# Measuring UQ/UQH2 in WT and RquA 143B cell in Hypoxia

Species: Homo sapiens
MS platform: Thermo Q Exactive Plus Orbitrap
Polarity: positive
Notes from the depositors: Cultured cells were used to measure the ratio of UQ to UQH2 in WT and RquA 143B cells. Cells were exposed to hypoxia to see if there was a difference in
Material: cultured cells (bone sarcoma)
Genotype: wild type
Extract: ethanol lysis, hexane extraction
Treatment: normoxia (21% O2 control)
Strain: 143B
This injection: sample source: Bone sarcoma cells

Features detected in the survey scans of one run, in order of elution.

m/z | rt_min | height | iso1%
948.748 | 6.54 | 7.2e4 | 53
872.713 | 6.54 | 6.8e4 | 27
931.768 | 6.54 | 5.8e4 | 71
913.763 | 6.54 | 4.5e4 | 70
883.253 | 6.55 | 4.3e4 | -
741.558 | 6.55 | 4.7e4 | -
823.755 | 6.55 | 9.5e4 | -
838.224 | 6.56 | 5.2e4 | -
822.751 | 6.56 | 1.7e5 | -
737.554 | 6.56 | 4.9e4 | -
853.170 | 6.57 | 1.2e5 | -
837.233 | 6.58 | 1.1e5 | -
855.169 | 6.59 | 1.0e5 | 57
854.170 | 6.59 | 9.2e4 | -
771.604 | 6.59 | 6.4e4 | -
840.532 | 6.59 | 5.8e4 | -
881.767 | 6.59 | 4.8e4 | -
606.541 | 6.59 | 5.6e4 | -
795.598 | 6.59 | 5.9e4 | -
903.726 | 6.61 | 4.6e4 | -
947.744 | 6.61 | 9.2e4 | -
840.523 | 6.61 | 5.2e4 | -
606.556 | 6.61 | 4.9e4 | -
801.695 | 6.63 | 4.7e4 | -
879.742 | 6.63 | 7.1e4 | -
822.738 | 6.63 | 6.5e4 | -
842.608 | 6.64 | 4.4e4 | -
919.714 | 6.65 | 4.1e4 | -
817.685 | 6.66 | 6.9e4 | -
618.640 | 6.66 | 6.7e4 | -
973.761 | 6.66 | 5.4e4 | -
606.541 | 6.66 | 4.8e4 | -
823.528 | 6.67 | 5.3e4 | -
822.540 | 6.69 | 9.1e4 | 48
774.608 | 6.69 | 7.1e4 | -
618.643 | 6.69 | 6.9e4 | -
626.579 | 6.69 | 6.1e4 | -
606.557 | 6.69 | 4.9e4 | -
856.592 | 6.69 | 6.4e4 | -
741.554 | 6.69 | 4.5e4 | -
